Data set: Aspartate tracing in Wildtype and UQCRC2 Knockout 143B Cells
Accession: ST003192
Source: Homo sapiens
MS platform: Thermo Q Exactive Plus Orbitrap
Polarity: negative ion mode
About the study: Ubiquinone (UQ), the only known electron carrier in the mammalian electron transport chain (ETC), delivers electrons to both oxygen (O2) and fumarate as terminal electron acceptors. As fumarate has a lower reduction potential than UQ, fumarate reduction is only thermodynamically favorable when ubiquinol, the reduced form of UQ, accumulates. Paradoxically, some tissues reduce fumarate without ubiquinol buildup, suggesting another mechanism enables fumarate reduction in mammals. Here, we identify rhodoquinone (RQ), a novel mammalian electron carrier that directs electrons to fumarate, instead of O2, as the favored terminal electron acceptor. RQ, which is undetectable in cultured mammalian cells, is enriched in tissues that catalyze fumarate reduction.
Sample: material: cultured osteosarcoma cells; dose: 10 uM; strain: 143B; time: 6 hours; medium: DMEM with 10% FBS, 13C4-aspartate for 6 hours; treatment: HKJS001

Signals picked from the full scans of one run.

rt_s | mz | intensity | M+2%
139 | 116.070 | 1.7e5 | -
139 | 80.964 | 1.5e5 | -
139 | 150.091 | 2.5e4 | -
139 | 181.122 | 2.3e4 | -
139 | 868.570 | 2.3e4 | -
140 | 74.023 | 1.4e5 | -
140 | 184.097 | 4.2e4 | -
140 | 96.976 | 3.5e4 | -
140 | 121.064 | 2.9e4 | -
142 | 196.010 | 5.0e4 | -
142 | 114.935 | 5.0e4 | -
142 | 85.998 | 4.2e4 | -
142 | 91.039 | 2.5e4 | -
142 | 136.890 | 2.4e4 | -
143 | 150.001 | 6.6e4 | -
143 | 116.034 | 3.9e4 | -
143 | 167.835 | 2.8e4 | -
143 | 201.149 | 2.8e4 | -
143 | 98.948 | 2.8e4 | -
143 | 154.946 | 2.7e4 | -
145 | 134.006 | 2.2e5 | -
145 | 108.020 | 4.9e4 | -
145 | 157.113 | 3.6e4 | -
145 | 130.991 | 2.8e4 | -
145 | 146.965 | 2.8e4 | -
145 | 169.833 | 2.6e4 | -
145 | 170.089 | 2.3e4 | -
146 | 192.066 | 2.0e5 | -
146 | 121.051 | 4.6e4 | -
146 | 128.070 | 3.4e4 | -
146 | 113.096 | 3.1e4 | -
146 | 166.086 | 2.4e4 | -
146 | 241.119 | 5.1e4 | -
148 | 137.023 | 6.8e4 | -
148 | 150.055 | 3.1e4 | -
148 | 139.039 | 2.9e4 | -
149 | 157.115 | 8.2e4 | -
149 | 105.044 | 4.2e4 | -
149 | 84.989 | 2.7e4 | -
149 | 215.055 | 2.7e4 | -
151 | 108.020 | 5.3e4 | -
151 | 157.131 | 3.5e4 | -
151 | 180.032 | 2.7e4 | -
151 | 157.058 | 2.4e4 | -
152 | 157.128 | 9.3e4 | -
152 | 220.064 | 5.3e4 | -
152 | 99.080 | 3.3e4 | -
152 | 133.086 | 3.1e4 | -
152 | 178.086 | 2.3e4 | -
153 | 98.023 | 2.1e5 | -
153 | 157.116 | 8.7e4 | -
153 | 91.029 | 6.5e4 | -
153 | 82.040 | 5.3e4 | -
153 | 148.050 | 4.8e4 | -
153 | 134.035 | 4.1e4 | -
153 | 107.043 | 3.6e4 | -
153 | 156.110 | 3.4e4 | -
153 | 111.080 | 3.4e4 | -
153 | 144.073 | 3.3e4 | -
153 | 150.066 | 3.0e4 | -
153 | 172.097 | 2.9e4 | -
153 | 99.019 | 2.8e4 | -
153 | 186.157 | 2.8e4 | -
153 | 187.060 | 2.7e4 | -
153 | 139.112 | 2.6e4 | -
153 | 155.034 | 2.3e4 | -
155 | 152.070 | 3.9e4 | -
155 | 152.034 | 2.5e4 | -
156 | 157.128 | 9.5e4 | -
158 | 105.988 | 7.0e4 | -
158 | 181.991 | 5.4e4 | -
158 | 114.935 | 5.2e4 | -
158 | 187.106 | 3.3e4 | -
159 | 180.991 | 3.4e4 | -
159 | 153.054 | 3.4e4 | -
159 | 251.018 | 3.3e4 | -
159 | 214.188 | 3.1e4 | -
159 | 209.117 | 2.5e4 | -
161 | 136.890 | 2.9e4 | -
161 | 163.075 | 2.7e4 | -
161 | 116.933 | 2.7e4 | -
162 | 121.039 | 2.3e5 | -
162 | 90.008 | 2.2e5 | -
162 | 157.129 | 9.1e4 | -
162 | 118.040 | 4.7e4 | -
162 | 134.864 | 3.3e4 | -
164 | 101.023 | 2.1e5 | -
164 | 125.899 | 4.1e4 | -
164 | 283.279 | 3.2e4 | -
164 | 204.123 | 2.9e4 | -
164 | 183.065 | 2.7e4 | -
164 | 180.102 | 2.7e4 | -
164 | 113.034 | 2.5e4 | -
164 | 165.091 | 2.3e4 | -
164 | 99.019 | 2.3e4 | -
165 | 164.107 | 3.2e4 | -
165 | 215.092 | 2.3e4 | -
167 | 134.046 | 2.0e5 | -
167 | 157.115 | 9.0e4 | -
167 | 114.935 | 5.0e4 | -
167 | 139.039 | 3.2e4 | -
167 | 874.672 | 2.5e4 | -
168 | 87.044 | 2.2e5 | -
168 | 186.157 | 3.2e4 | -
168 | 130.058 | 2.9e4 | -
168 | 131.089 | 2.9e4 | -
168 | 121.064 | 2.3e4 | -
169 | 146.060 | 1.2e5 | -
169 | 126.091 | 3.8e4 | -
169 | 154.094 | 3.8e4 | -
169 | 179.055 | 3.1e4 | -
169 | 201.076 | 2.7e4 | -
169 | 198.113 | 2.6e4 | -
169 | 128.070 | 2.4e4 | -
169 | 105.054 | 2.3e4 | -
171 | 121.039 | 2.3e5 | -
171 | 114.935 | 5.2e4 | -
171 | 108.020 | 5.1e4 | -
171 | 83.049 | 4.2e4 | -
171 | 211.169 | 3.6e4 | -
171 | 109.064 | 2.7e4 | -
171 | 170.089 | 2.6e4 | -
171 | 195.102 | 2.5e4 | -
171 | 152.107 | 2.3e4 | -
171 | 167.034 | 2.3e4 | -
172 | 165.018 | 4.4e4 | -
172 | 181.122 | 2.3e4 | -
174 | 144.110 | 1.6e5 | -
174 | 97.064 | 3.3e4 | -
174 | 121.051 | 2.8e4 | -
174 | 215.164 | 2.3e4 | -
175 | 178.086 | 2.4e4 | -
175 | 806.591 | 2.2e4 | -
177 | 121.039 | 2.1e5 | -
177 | 188.092 | 7.4e4 | -
177 | 98.948 | 4.1e4 | -
177 | 149.060 | 3.5e4 | -
177 | 159.029 | 3.1e4 | -
178 | 88.039 | 1.3e5 | -
178 | 215.128 | 4.1e4 | -
178 | 139.039 | 3.6e4 | -
178 | 93.030 | 3.3e4 | -
178 | 125.899 | 3.3e4 | -
178 | 179.070 | 3.0e4 | -
178 | 167.836 | 2.5e4 | -
180 | 127.039 | 6.5e4 | -
180 | 133.086 | 4.2e4 | -
180 | 125.034 | 4.1e4 | -
180 | 211.097 | 2.7e4 | -
180 | 149.008 | 2.6e4 | -
180 | 91.039 | 2.4e4 | -
181 | 108.020 | 4.9e4 | -
181 | 178.902 | 2.7e4 | -
183 | 192.049 | 4.7e4 | -
183 | 127.014 | 4.3e4 | -
183 | 148.042 | 4.2e4 | -
183 | 99.080 | 3.0e4 | -
183 | 178.050 | 3.0e4 | -
183 | 191.107 | 2.6e4 | -
183 | 93.000 | 2.4e4 | -
184 | 157.115 | 8.8e4 | -
184 | 191.057 | 7.0e4 | -
184 | 125.898 | 4.0e4 | -
184 | 122.060 | 2.7e4 | -
184 | 105.988 | 2.5e4 | -
184 | 180.102 | 2.5e4 | -
186 | 187.060 | 3.3e4 | -
186 | 186.084 | 3.1e4 | -
186 | 198.953 | 2.9e4 | -
186 | 209.117 | 2.3e4 | -
187 | 132.055 | 1.8e5 | -
187 | 145.050 | 1.4e5 | -
187 | 91.029 | 1.3e5 | -
187 | 120.055 | 9.0e4 | -
187 | 105.044 | 8.1e4 | -
187 | 82.040 | 6.5e4 | -
187 | 130.040 | 6.2e4 | -
187 | 81.044 | 5.7e4 | -
187 | 163.061 | 5.5e4 | -
187 | 95.024 | 5.3e4 | -
187 | 124.050 | 5.2e4 | -
187 | 165.077 | 3.0e4 | -
187 | 198.112 | 2.7e4 | -
187 | 167.053 | 2.4e4 | -
188 | 157.128 | 8.7e4 | -
188 | 108.020 | 4.6e4 | -
188 | 208.097 | 3.0e4 | -
188 | 234.872 | 2.9e4 | -
188 | 198.149 | 2.9e4 | -
188 | 134.864 | 2.8e4 | -
190 | 89.023 | 2.3e5 | -
190 | 105.033 | 3.7e4 | -
190 | 120.044 | 2.8e4 | -
190 | 113.034 | 2.7e4 | -
190 | 140.034 | 2.6e4 | -
190 | 197.081 | 2.5e4 | -
191 | 672.614 | 4.3e4 | -
191 | 99.019 | 3.7e4 | -
191 | 125.899 | 3.5e4 | -
193 | 114.934 | 4.4e4 | -
193 | 283.280 | 3.0e4 | -
193 | 130.058 | 2.6e4 | -
193 | 94.992 | 2.5e4 | -
193 | 152.107 | 2.5e4 | -
193 | 98.948 | 2.5e4 | -
194 | 93.030 | 3.2e4 | -
196 | 121.039 | 2.1e5 | -
196 | 146.965 | 5.2e4 | -
197 | 144.110 | 1.4e5 | -
197 | 157.128 | 8.1e4 | -
197 | 156.110 | 2.6e4 | -
199 | 108.020 | 5.1e4 | -
199 | 138.055 | 2.9e4 | -
199 | 97.064 | 2.7e4 | -
199 | 165.091 | 2.6e4 | -
199 | 113.096 | 2.4e4 | -
200 | 98.023 | 2.1e5 | -
200 | 176.038 | 1.4e5 | -
200 | 157.115 | 8.4e4 | -
200 | 114.935 | 5.3e4 | -
200 | 116.933 | 2.8e4 | -
200 | 193.086 | 2.8e4 | -
200 | 152.034 | 2.6e4 | -
200 | 99.080 | 2.4e4 | -
200 | 84.989 | 2.4e4 | -
202 | 252.087 | 5.6e4 | -
202 | 126.055 | 4.5e4 | -
202 | 125.899 | 4.0e4 | -
203 | 144.065 | 4.0e4 | -
203 | 157.186 | 2.4e4 | -
205 | 109.028 | 4.0e4 | -
205 | 136.039 | 4.0e4 | -
205 | 169.133 | 2.6e4 | -
205 | 74.992 | 2.4e4 | -
206 | 118.040 | 5.4e4 | -
206 | 134.035 | 3.9e4 | -
206 | 227.103 | 2.7e4 | -
206 | 139.112 | 2.3e4 | -
206 | 107.024 | 2.3e4 | -
207 | 139.039 | 2.5e4 | -
207 | 113.034 | 2.3e4 | -
209 | 146.023 | 1.6e5 | -
209 | 108.020 | 4.5e4 | -
209 | 169.833 | 2.4e4 | -
210 | 125.898 | 4.2e4 | -
210 | 157.131 | 3.2e4 | -
210 | 96.976 | 3.0e4 | -
210 | 157.058 | 2.7e4 | -
210 | 208.097 | 2.5e4 | -
210 | 186.084 | 2.3e4 | -
212 | 114.935 | 4.8e4 | -
212 | 111.007 | 4.4e4 | -
212 | 454.111 | 3.2e4 | -
212 | 181.122 | 2.4e4 | -
212 | 126.018 | 2.4e4 | -
213 | 107.035 | 2.0e5 | -
213 | 116.070 | 1.8e5 | -
213 | 194.905 | 1.2e5 | -
213 | 218.103 | 1.2e5 | -
213 | 139.075 | 1.2e5 | -
213 | 157.116 | 8.4e4 | -
213 | 148.050 | 6.8e4 | -
213 | 130.040 | 5.3e4 | -
213 | 105.044 | 4.6e4 | -
213 | 142.094 | 3.7e4 | -
213 | 133.086 | 3.2e4 | -
213 | 128.070 | 3.0e4 | -
213 | 134.864 | 2.9e4 | -
213 | 136.890 | 2.5e4 | -
215 | 101.023 | 2.2e5 | -
215 | 111.080 | 2.8e4 | -
216 | 125.899 | 3.7e4 | -
216 | 191.107 | 2.9e4 | -
216 | 187.107 | 2.9e4 | -
216 | 178.902 | 2.8e4 | -
216 | 154.094 | 2.6e4 | -
216 | 201.076 | 2.5e4 | -
218 | 117.927 | 4.2e4 | -
218 | 213.011 | 3.1e4 | -
219 | 74.992 | 2.5e4 | -
221 | 119.034 | 3.6e4 | -
221 | 82.040 | 3.2e4 | -
221 | 124.050 | 3.1e4 | -
221 | 79.956 | 2.8e4 | -
221 | 165.091 | 2.3e4 | -
221 | 133.051 | 2.3e4 | -
222 | 157.115 | 7.8e4 | -
222 | 98.948 | 2.4e4 | -
222 | 244.985 | 2.3e4 | -
223 | 73.028 | 1.3e5 | -
223 | 138.055 | 6.7e4 | -
223 | 108.020 | 4.5e4 | -
223 | 156.102 | 4.4e4 | -
223 | 186.084 | 3.2e4 | -
223 | 97.064 | 2.9e4 | -
223 | 112.998 | 2.5e4 | -
225 | 121.039 | 2.4e5 | -
225 | 157.129 | 9.0e4 | -
225 | 137.034 | 8.7e4 | -
225 | 157.112 | 4.0e4 | -
225 | 105.018 | 3.6e4 | -
225 | 345.126 | 3.1e4 | -
226 | 80.964 | 1.8e5 | -
226 | 125.899 | 6.1e4 | -
226 | 122.060 | 4.0e4 | -
226 | 156.110 | 3.7e4 | -
226 | 198.113 | 2.9e4 | -
226 | 130.991 | 2.4e4 | -
226 | 149.008 | 2.3e4 | -
228 | 108.020 | 4.6e4 | -
228 | 186.157 | 3.2e4 | -
228 | 179.055 | 2.9e4 | -
228 | 172.097 | 2.5e4 | -
229 | 125.898 | 3.1e4 | -
229 | 135.986 | 2.5e4 | -
231 | 114.935 | 4.1e4 | -
231 | 116.933 | 2.4e4 | -
232 | 191.082 | 9.3e4 | -
232 | 179.070 | 2.9e4 | -
232 | 197.081 | 2.3e4 | -
234 | 116.070 | 1.6e5 | -
234 | 134.035 | 7.1e4 | -
234 | 118.040 | 6.7e4 | -
234 | 150.066 | 4.9e4 | -
234 | 92.024 | 4.9e4 | -
234 | 100.039 | 4.0e4 | -
234 | 187.107 | 3.5e4 | -
234 | 129.037 | 3.4e4 | -
234 | 85.998 | 2.7e4 | -
234 | 93.030 | 2.7e4 | -
234 | 123.007 | 2.5e4 | -
235 | 238.869 | 4.0e4 | -
235 | 214.188 | 4.0e4 | -
237 | 139.112 | 2.6e4 | -
237 | 165.091 | 2.4e4 | -
238 | 120.044 | 3.2e4 | -
240 | 377.142 | 5.9e4 | -
240 | 213.112 | 5.0e4 | -
240 | 195.138 | 3.1e4 | -
240 | 201.149 | 2.4e4 | -
240 | 167.053 | 2.3e4 | -
240 | 130.058 | 2.3e4 | -
241 | 145.013 | 9.2e4 | -
241 | 105.934 | 3.6e4 | -
241 | 157.131 | 3.5e4 | -
241 | 109.028 | 3.1e4 | -
241 | 172.097 | 3.1e4 | -
241 | 91.039 | 2.7e4 | -
242 | 206.046 | 8.5e4 | -
242 | 172.957 | 6.9e4 | -
242 | 355.097 | 4.7e4 | -
242 | 125.898 | 4.2e4 | -
242 | 158.128 | 3.2e4 | -
242 | 272.125 | 3.1e4 | -
242 | 74.992 | 3.1e4 | -
242 | 113.034 | 3.0e4 | -
242 | 143.914 | 2.9e4 | -
242 | 127.002 | 2.8e4 | -
242 | 251.032 | 2.7e4 | -
242 | 149.008 | 2.4e4 | -
242 | 126.030 | 2.3e4 | -
244 | 134.046 | 1.4e5 | -
244 | 139.006 | 6.1e4 | -
244 | 108.020 | 5.1e4 | -
244 | 252.087 | 5.0e4 | -
244 | 99.924 | 3.1e4 | -
244 | 99.080 | 2.9e4 | -
245 | 141.091 | 2.3e5 | -
245 | 154.946 | 4.2e4 | -
245 | 153.054 | 4.0e4 | -
245 | 159.029 | 3.1e4 | -
245 | 197.081 | 3.0e4 | -
245 | 198.149 | 2.5e4 | -
247 | 192.033 | 1.3e5 | -
247 | 157.115 | 7.8e4 | -
247 | 136.990 | 3.3e4 | -
247 | 164.107 | 3.1e4 | -
247 | 208.097 | 3.0e4 | -
247 | 111.080 | 2.6e4 | -
248 | 89.023 | 2.3e5 | -
248 | 121.039 | 2.2e5 | -
248 | 144.110 | 1.5e5 | -
248 | 220.100 | 1.3e5 | -
248 | 157.113 | 3.0e4 | -
248 | 84.989 | 2.8e4 | -
248 | 105.044 | 2.6e4 | -
248 | 272.018 | 2.3e4 | -
250 | 157.132 | 4.2e4 | -
250 | 125.899 | 3.6e4 | -
250 | 133.086 | 3.0e4 | -
250 | 163.075 | 2.5e4 | -
250 | 172.097 | 2.4e4 | -
250 | 94.992 | 2.3e4 | -
251 | 116.927 | 2.2e5 | -
251 | 134.864 | 3.6e4 | -
251 | 207.138 | 2.6e4 | -
253 | 258.920 | 3.7e4 | -
253 | 186.157 | 2.7e4 | -
254 | 157.128 | 7.0e4 | -
254 | 201.087 | 6.3e4 | -
